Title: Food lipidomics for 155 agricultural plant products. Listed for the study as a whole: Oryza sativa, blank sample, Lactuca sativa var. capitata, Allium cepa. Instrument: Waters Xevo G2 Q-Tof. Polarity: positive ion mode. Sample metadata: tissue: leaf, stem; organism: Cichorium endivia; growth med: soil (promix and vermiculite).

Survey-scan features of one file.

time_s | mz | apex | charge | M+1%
387 | 409.398 | 4.5e2 | - | -
387 | 413.793 | 3.6e2 | - | -
387 | 781.039 | 3.6e2 | 2 | 118
389 | 784.533 | 6.3e2 | - | -
389 | 899.724 | 3.1e2 | - | -
390 | 1052.838 | 1.4e3 | - | -
390 | 758.571 | 1.1e3 | - | -
390 | 763.593 | 9.9e2 | 1 | 26
390 | 409.380 | 9.4e2 | - | -
390 | 564.550 | 9.2e2 | 1 | 22
390 | 920.758 | 8.2e2 | 1 | 44
390 | 908.519 | 4.5e2 | - | -
390 | 907.494 | 4.1e2 | - | -
390 | 149.932 | 9.2e2 | - | -
390 | 691.509 | 8.7e2 | - | -
390 | 149.023 | 8.5e2 | - | -
390 | 859.697 | 5.5e2 | - | -
390 | 786.594 | 4.3e2 | - | -
390 | 1052.793 | 4.2e2 | - | -
391 | 894.539 | 9.8e2 | - | -
391 | 766.621 | 4.7e2 | - | -
391 | 785.567 | 4.6e2 | - | -
391 | 748.589 | 3.0e2 | - | -
392 | 896.702 | 7.8e2 | - | -
392 | 521.496 | 7.0e2 | - | -
392 | 575.502 | 5.8e2 | - | -
392 | 757.535 | 5.8e2 | - | -
392 | 844.593 | 5.1e2 | - | -
392 | 392.283 | 3.6e2 | - | -
392 | 429.318 | 3.5e2 | - | -
392 | 338.340 | 3.1e2 | - | -
394 | 884.702 | 9.1e2 | - | -
394 | 884.745 | 8.9e2 | - | -
394 | 694.600 | 5.0e2 | - | -
394 | 842.642 | 3.4e2 | - | -
394 | 538.524 | 3.3e2 | - | -
394 | 492.502 | 3.1e2 | - | -
395 | 569.487 | 1.6e3 | - | -
395 | 884.719 | 1.4e3 | - | -
395 | 592.568 | 1.2e3 | - | -
395 | 634.574 | 1.1e3 | - | -
395 | 1076.831 | 7.3e2 | 1 | 72
395 | 413.800 | 5.2e2 | - | -
397 | 593.567 | 1.1e3 | - | -
397 | 874.534 | 1.1e3 | - | -
397 | 581.464 | 1.0e3 | - | -
397 | 536.426 | 6.7e2 | - | -
397 | 592.600 | 5.3e2 | - | -
398 | 565.588 | 1.2e3 | - | -
398 | 566.440 | 1.0e3 | 1 | 40
398 | 871.706 | 8.6e2 | - | -
398 | 881.612 | 5.3e2 | - | -
398 | 863.741 | 5.0e2 | - | -
398 | 845.671 | 4.1e2 | - | -
398 | 169.133 | 3.7e2 | - | -
398 | 713.470 | 3.4e2 | - | -
400 | 708.687 | 1.4e3 | 1 | 48
400 | 780.552 | 7.5e2 | - | -
400 | 715.507 | 5.9e2 | - | -
400 | 681.619 | 4.9e2 | - | -
400 | 207.160 | 3.3e2 | - | -
400 | 171.146 | 3.0e2 | - | -
401 | 758.572 | 1.1e3 | 1 | 60
401 | 1446.954 | 5.5e2 | - | -
401 | 429.375 | 4.4e2 | - | -
401 | 279.161 | 3.9e2 | - | -
402 | 690.507 | 1.3e3 | - | -
402 | 766.721 | 7.7e2 | - | -
402 | 817.707 | 6.7e2 | - | -
403 | 594.576 | 1.1e3 | - | -
403 | 698.642 | 5.7e2 | - | -
403 | 695.464 | 4.2e2 | - | -
403 | 593.476 | 4.0e2 | - | -
403 | 594.466 | 4.0e2 | - | -
403 | 697.472 | 3.0e2 | - | -
403 | 1465.003 | 8.2e2 | - | -
403 | 691.487 | 8.1e2 | - | -
403 | 580.546 | 3.4e2 | - | -
404 | 851.641 | 1.3e3 | - | -
404 | 622.616 | 8.2e2 | - | -
405 | 720.648 | 8.4e2 | - | -
405 | 581.580 | 6.5e2 | 1 | 52
405 | 188.954 | 1.1e3 | - | -
405 | 557.494 | 6.8e2 | - | -
405 | 169.135 | 6.2e2 | - | -
405 | 912.752 | 4.8e2 | - | -
405 | 716.524 | 3.6e2 | - | -
405 | 430.381 | 3.1e2 | - | -
406 | 885.542 | 5.5e2 | - | -
406 | 907.515 | 5.2e2 | - | -
406 | 784.574 | 5.0e2 | - | -
406 | 930.754 | 3.6e2 | - | -
406 | 171.150 | 3.4e2 | - | -
406 | 685.612 | 2.9e2 | - | -
406 | 887.762 | 4.5e2 | - | -
406 | 591.582 | 3.4e2 | - | -
406 | 875.706 | 3.0e2 | - | -
407 | 391.284 | 1.1e3 | - | -
407 | 850.633 | 7.9e2 | - | -
407 | 782.570 | 7.1e2 | - | -
407 | 552.441 | 6.9e2 | - | -
407 | 681.627 | 4.6e2 | - | -
407 | 713.492 | 4.3e2 | - | -
407 | 111.092 | 3.4e2 | - | -
407 | 766.621 | 3.4e2 | - | -
408 | 536.434 | 1.4e3 | - | -
408 | 537.430 | 3.7e2 | - | -
408 | 900.757 | 3.3e2 | - | -
408 | 871.692 | 7.9e2 | - | -
408 | 581.458 | 7.2e2 | - | -
408 | 700.645 | 5.4e2 | 1 | 48
408 | 554.450 | 4.7e2 | - | -
408 | 594.472 | 3.5e2 | - | -
409 | 857.522 | 8.3e2 | - | -
409 | 855.511 | 7.0e2 | - | -
409 | 593.557 | 5.6e2 | - | -
409 | 1008.797 | 4.3e2 | - | -
409 | 886.759 | 3.8e2 | - | -
409 | 568.426 | 3.8e2 | - | -
410 | 470.494 | 1.4e3 | 1 | 25
410 | 562.520 | 1.2e3 | - | -
410 | 893.528 | 1.0e3 | - | -
410 | 750.619 | 9.7e2 | - | -
410 | 708.645 | 7.0e2 | - | -
410 | 597.485 | 4.2e2 | - | -
410 | 766.663 | 3.3e2 | - | -
410 | 1445.922 | 3.0e2 | - | -
410 | 1465.027 | 1.2e3 | - | -
410 | 893.563 | 6.2e2 | - | -
410 | 188.958 | 5.2e2 | - | -
410 | 913.776 | 3.2e2 | - | -
410 | 780.574 | 3.2e2 | - | -
411 | 740.712 | 1.0e3 | 1 | 64
411 | 894.547 | 8.3e2 | - | -
411 | 760.578 | 5.8e2 | - | -
411 | 768.745 | 5.6e2 | - | -
411 | 740.701 | 1.0e3 | 1 | 62
411 | 756.564 | 6.0e2 | - | -
411 | 407.423 | 5.6e2 | - | -
411 | 734.715 | 5.2e2 | - | -
412 | 690.500 | 1.2e3 | - | -
412 | 1034.826 | 8.6e2 | 1 | 61
412 | 900.520 | 6.1e2 | 2 | 153
412 | 1078.848 | 5.7e2 | - | -
412 | 171.149 | 3.5e2 | - | -
413 | 1034.809 | 1.4e3 | - | -
413 | 169.135 | 6.8e2 | - | -
413 | 596.492 | 6.1e2 | - | -
413 | 766.679 | 3.7e2 | - | -
413 | 549.536 | 3.0e2 | - | -
414 | 970.529 | 1.2e3 | - | -
414 | 485.763 | 1.1e3 | - | -
414 | 591.608 | 7.5e2 | 1 | 55
414 | 756.529 | 5.8e2 | - | -
414 | 580.556 | 5.3e2 | - | -
414 | 870.676 | 5.1e2 | - | -
414 | 766.637 | 4.6e2 | - | -
414 | 1449.953 | 3.1e2 | - | -
414 | 279.160 | 3.0e2 | - | -
415 | 890.765 | 1.2e3 | 1 | 44
415 | 972.518 | 1.1e3 | - | -
415 | 486.764 | 1.0e3 | 2 | 72
415 | 608.624 | 7.7e2 | - | -
415 | 688.485 | 6.4e2 | 1 | 27
415 | 575.496 | 6.1e2 | - | -
415 | 812.654 | 4.8e2 | - | -
415 | 589.586 | 4.6e2 | - | -
415 | 1448.921 | 4.4e2 | - | -
416 | 1462.962 | 1.0e3 | - | -
416 | 1448.971 | 1.0e3 | - | -
416 | 890.739 | 7.8e2 | - | -
416 | 749.594 | 6.4e2 | - | -
416 | 713.489 | 5.8e2 | - | -
416 | 716.530 | 5.4e2 | - | -
416 | 425.383 | 5.0e2 | - | -
416 | 568.430 | 4.0e2 | - | -
416 | 1447.959 | 3.5e2 | - | -
417 | 732.680 | 8.2e2 | - | -
417 | 593.629 | 6.8e2 | - | -
417 | 392.287 | 4.6e2 | - | -
417 | 865.740 | 3.8e2 | - | -
417 | 504.487 | 3.6e2 | - | -
417 | 783.599 | 2.9e2 | - | -
417 | 511.531 | 9.9e2 | - | -
417 | 581.465 | 8.6e2 | - | -
417 | 537.436 | 6.9e2 | - | -
417 | 874.719 | 6.7e2 | - | -
417 | 875.750 | 4.6e2 | - | -
417 | 582.477 | 3.5e2 | - | -
417 | 906.801 | 3.3e2 | - | -
418 | 872.703 | 1.5e3 | 1 | 33
418 | 758.561 | 1.1e3 | - | -
418 | 780.545 | 7.0e2 | - | -
418 | 807.750 | 4.5e2 | - | -
418 | 1011.845 | 7.7e2 | - | -
418 | 900.720 | 4.9e2 | - | -
418 | 747.626 | 3.9e2 | - | -
418 | 830.720 | 3.7e2 | - | -
418 | 848.283 | 7.8e2 | - | -
418 | 149.027 | 6.5e2 | - | -
